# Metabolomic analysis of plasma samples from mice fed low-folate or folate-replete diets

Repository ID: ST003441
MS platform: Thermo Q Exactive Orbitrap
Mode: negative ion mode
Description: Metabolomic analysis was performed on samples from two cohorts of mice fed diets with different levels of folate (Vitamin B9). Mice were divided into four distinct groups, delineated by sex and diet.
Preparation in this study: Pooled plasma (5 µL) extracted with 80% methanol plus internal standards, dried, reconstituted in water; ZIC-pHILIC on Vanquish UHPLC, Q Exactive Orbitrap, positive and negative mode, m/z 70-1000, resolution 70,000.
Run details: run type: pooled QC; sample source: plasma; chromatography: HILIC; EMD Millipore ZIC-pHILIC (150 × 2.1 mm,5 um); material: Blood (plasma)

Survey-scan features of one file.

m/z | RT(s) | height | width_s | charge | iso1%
479.890 | 518 | 4.4e4 | 9 | - | -
282.778 | 518 | 3.9e4 | 9 | - | -
481.887 | 518 | 3.2e4 | 12 | - | -
203.104 | 518 | 3.2e4 | 7 | - | -
293.892 | 518 | 3.0e4 | 9 | - | -
301.105 | 518 | 2.9e4 | 9 | - | -
379.910 | 518 | 2.9e4 | 8 | - | -
320.093 | 518 | 2.8e4 | 8 | - | -
216.088 | 518 | 2.4e4 | 12 | - | -
495.863 | 518 | 2.4e4 | 8 | - | -
268.801 | 519 | 1.9e5 | 13 | - | -
270.798 | 519 | 1.3e5 | 13 | - | -
266.804 | 519 | 1.2e5 | 13 | - | -
260.918 | 519 | 9.4e4 | 11 | - | -
440.874 | 519 | 8.6e4 | 8 | - | -
108.902 | 519 | 8.4e4 | 13 | - | -
406.903 | 519 | 7.1e4 | 9 | - | -
252.942 | 519 | 6.6e4 | 6 | - | -
262.784 | 519 | 5.2e4 | 9 | - | -
275.054 | 519 | 4.9e4 | 15 | - | -
326.760 | 519 | 4.0e4 | 9 | - | -
346.892 | 519 | 3.5e4 | 9 | - | -
110.926 | 519 | 3.3e4 | 9 | - | -
242.104 | 519 | 3.1e4 | 19 | - | -
269.015 | 519 | 3.0e4 | 5 | - | -
146.867 | 520 | 2.0e5 | 9 | - | -
144.870 | 520 | 2.0e5 | 11 | - | -
96.922 | 520 | 1.6e5 | 13 | - | -
304.017 | 520 | 1.1e5 | 14 | - | -
361.975 | 520 | 9.9e4 | 13 | - | -
148.864 | 520 | 9.4e4 | 9 | - | -
210.843 | 520 | 8.7e4 | 12 | - | -
464.982 | 520 | 7.7e4 | 8 | - | -
134.884 | 520 | 6.3e4 | 6 | - | -
154.881 | 520 | 5.0e4 | 14 | - | -
437.989 | 520 | 4.8e4 | 8 | - | -
423.928 | 520 | 4.4e4 | 11 | - | -
226.012 | 520 | 4.1e4 | 21 | - | -
986.912 | 520 | 4.1e4 | 6 | - | -
365.969 | 520 | 3.9e4 | 12 | - | -
463.985 | 520 | 3.6e4 | 5 | - | -
199.954 | 520 | 3.4e4 | 15 | - | -
842.305 | 520 | 2.6e4 | 12 | - | -
328.757 | 520 | 2.6e4 | 7 | - | -
438.985 | 521 | 1.9e5 | 8 | 1 | 20
285.062 | 521 | 1.0e5 | 8 | - | -
110.899 | 521 | 7.4e4 | 12 | - | -
284.775 | 521 | 5.6e4 | 11 | - | -
208.846 | 521 | 5.6e4 | 13 | - | -
189.089 | 521 | 5.2e4 | 9 | - | -
88.004 | 521 | 4.6e4 | 23 | - | -
105.019 | 521 | 3.5e4 | 33 | - | -
135.895 | 521 | 2.7e4 | 15 | - | -
160.842 | 522 | 1.7e5 | 15 | - | -
152.884 | 522 | 1.6e5 | 13 | - | -
507.057 | 522 | 1.4e5 | 6 | 1 | 44
549.057 | 522 | 1.2e5 | 6 | - | -
470.084 | 522 | 1.0e5 | 7 | - | -
396.985 | 522 | 8.6e4 | 8 | - | -
250.094 | 522 | 8.4e4 | 8 | - | -
164.837 | 522 | 5.6e4 | 14 | - | -
290.089 | 522 | 4.8e4 | 9 | - | -
285.035 | 522 | 4.2e4 | 7 | - | -
216.946 | 522 | 3.2e4 | 16 | - | -
294.994 | 522 | 3.2e4 | 13 | - | -
313.057 | 522 | 3.1e4 | 15 | - | -
138.860 | 524 | 1.8e5 | 21 | - | -
280.104 | 524 | 1.8e5 | 11 | - | -
471.080 | 524 | 1.7e5 | 7 | - | -
136.892 | 524 | 1.0e5 | 16 | - | -
152.872 | 524 | 7.5e4 | 14 | - | -
160.062 | 524 | 5.7e4 | 19 | - | -
506.060 | 524 | 5.6e4 | 6 | - | -
403.083 | 524 | 4.4e4 | 8 | - | -
202.073 | 524 | 3.4e4 | 7 | - | -
199.805 | 525 | 2.0e5 | 20 | - | -
217.019 | 525 | 8.6e4 | 27 | - | -
418.967 | 525 | 6.9e4 | 9 | - | -
420.963 | 525 | 4.4e4 | 6 | - | -
111.045 | 525 | 3.0e4 | 33 | - | -
275.000 | 526 | 1.5e5 | 16 | - | -
215.047 | 526 | 1.0e5 | 16 | - | -
807.108 | 526 | 5.7e4 | 15 | - | -
201.803 | 526 | 4.0e4 | 19 | - | -
483.023 | 526 | 3.0e4 | 5 | - | -
139.052 | 526 | 2.9e4 | 7 | - | -
137.105 | 526 | 2.3e4 | 13 | - | -
215.022 | 527 | 2.1e5 | 28 | - | -
425.065 | 527 | 1.4e5 | 9 | - | -
216.810 | 527 | 9.6e4 | 18 | - | -
137.025 | 527 | 6.3e4 | 21 | - | -
175.829 | 527 | 5.6e4 | 21 | - | -
83.014 | 527 | 5.3e4 | 9 | - | -
340.989 | 527 | 5.1e4 | 11 | - | -
214.784 | 527 | 4.0e4 | 7 | - | -
116.960 | 527 | 3.5e4 | 21 | - | -
233.044 | 527 | 3.3e4 | 18 | - | -
178.823 | 527 | 2.7e4 | 22 | - | -
215.042 | 528 | 2.1e5 | 19 | - | -
176.827 | 528 | 2.0e5 | 23 | - | -
255.823 | 528 | 1.5e5 | 8 | - | -
257.820 | 528 | 1.3e5 | 8 | - | -
218.811 | 528 | 1.0e5 | 26 | - | -
224.013 | 528 | 9.9e4 | 8 | - | -
215.812 | 528 | 7.4e4 | 9 | - | -
116.973 | 528 | 7.0e4 | 8 | - | -
219.809 | 528 | 6.0e4 | 15 | - | -
276.997 | 528 | 5.8e4 | 33 | - | -
259.817 | 528 | 4.6e4 | 7 | - | -
128.973 | 528 | 4.4e4 | 8 | - | -
257.034 | 528 | 3.8e4 | 9 | - | -
887.720 | 528 | 3.7e4 | 14 | - | -
217.115 | 528 | 3.3e4 | 11 | - | -
178.816 | 528 | 2.9e4 | 9 | - | -
155.083 | 528 | 2.9e4 | 6 | - | -
633.178 | 528 | 2.8e4 | 11 | - | -
176.010 | 529 | 2.2e5 | 7 | - | -
323.080 | 529 | 1.4e5 | 19 | - | -
220.808 | 529 | 1.2e5 | 14 | - | -
215.019 | 529 | 7.9e4 | 14 | - | -
207.103 | 529 | 4.7e4 | 92 | - | -
200.042 | 529 | 3.8e4 | 8 | - | -
256.990 | 529 | 3.6e4 | 19 | - | -
427.062 | 529 | 3.6e4 | 11 | - | -
322.084 | 529 | 3.5e4 | 15 | - | -
241.218 | 529 | 3.3e4 | 29 | - | -
82.954 | 529 | 3.1e4 | 14 | - | -
253.915 | 531 | 1.5e5 | 8 | - | -
173.832 | 531 | 1.2e5 | 23 | - | -
212.055 | 531 | 1.0e5 | 11 | - | -
171.835 | 531 | 1.0e5 | 7 | - | -
251.918 | 531 | 9.8e4 | 9 | - | -
178.007 | 531 | 8.0e4 | 7 | - | -
214.950 | 531 | 7.9e4 | 22 | - | -
214.811 | 531 | 6.2e4 | 16 | - | -
217.021 | 531 | 5.8e4 | 19 | - | -
222.805 | 531 | 5.5e4 | 11 | - | -
370.988 | 531 | 5.3e4 | 15 | - | -
222.810 | 531 | 5.2e4 | 18 | - | -
307.095 | 531 | 4.0e4 | 8 | - | -
264.102 | 531 | 3.4e4 | 5 | - | -
508.147 | 531 | 3.2e4 | 6 | - | -
181.021 | 531 | 3.0e4 | 6 | - | -
149.010 | 531 | 2.9e4 | 30 | - | -
221.118 | 531 | 2.7e4 | 14 | - | -
218.040 | 531 | 2.3e4 | 28 | - | -
185.118 | 531 | 2.3e4 | 8 | - | -
200.054 | 532 | 1.5e5 | 8 | - | -
259.091 | 532 | 1.0e5 | 7 | - | -
212.021 | 532 | 1.0e5 | 12 | - | -
329.140 | 532 | 5.4e4 | 8 | - | -
217.808 | 532 | 5.3e4 | 18 | - | -
379.070 | 532 | 4.9e4 | 26 | - | -
424.069 | 532 | 3.6e4 | 9 | - | -
186.039 | 532 | 3.6e4 | 7 | - | -
72.009 | 532 | 3.5e4 | 8 | - | -
111.020 | 532 | 2.9e4 | 14 | - | -
254.104 | 532 | 2.8e4 | 15 | - | -
303.126 | 533 | 2.1e5 | 12 | - | -
306.101 | 533 | 1.5e5 | 12 | 1 | 18
74.025 | 533 | 1.1e5 | 14 | - | -
218.807 | 533 | 8.4e4 | 20 | - | -
255.913 | 533 | 7.3e4 | 8 | - | -
305.105 | 533 | 5.0e4 | 6 | - | -
292.017 | 533 | 4.4e4 | 11 | - | -
347.076 | 533 | 3.5e4 | 13 | - | -
94.984 | 533 | 3.4e4 | 16 | - | -
281.151 | 533 | 2.7e4 | 16 | - | -
304.114 | 533 | 2.4e4 | 5 | - | -
292.073 | 534 | 9.9e4 | 10 | - | -
295.103 | 534 | 7.7e4 | 7 | - | -
215.119 | 534 | 6.2e4 | 29 | - | -
331.114 | 534 | 5.3e4 | 12 | - | -
248.066 | 534 | 3.6e4 | 17 | - | -
214.019 | 534 | 2.8e4 | 8 | - | -
117.056 | 534 | 2.4e4 | 25 | - | -
176.044 | 535 | 1.9e5 | 23 | - | -
271.103 | 535 | 1.4e5 | 8 | - | -
110.072 | 535 | 8.1e4 | 7 | - | -
185.056 | 535 | 8.0e4 | 21 | - | -
316.116 | 535 | 6.9e4 | 13 | - | -
154.056 | 535 | 6.2e4 | 5 | - | -
111.009 | 535 | 5.2e4 | 8 | - | -
152.996 | 535 | 3.9e4 | 8 | - | -
300.040 | 535 | 3.8e4 | 46 | - | -
294.070 | 535 | 3.2e4 | 10 | - | -
253.950 | 535 | 2.7e4 | 6 | - | -
221.033 | 535 | 2.4e4 | 12 | - | -
197.023 | 536 | 2.3e5 | 12 | - | -
188.021 | 536 | 1.3e5 | 12 | - | -
137.036 | 536 | 1.0e5 | 26 | - | -
154.069 | 536 | 7.2e4 | 13 | - | -
887.821 | 536 | 6.5e4 | 20 | - | -
136.052 | 536 | 6.3e4 | 20 | - | -
192.989 | 536 | 6.1e4 | 14 | - | -
190.018 | 536 | 5.9e4 | 9 | - | -
411.166 | 536 | 4.0e4 | 8 | - | -
115.004 | 536 | 3.5e4 | 29 | - | -
78.959 | 536 | 3.4e4 | 12 | - | -
277.145 | 536 | 2.5e4 | 8 | - | -
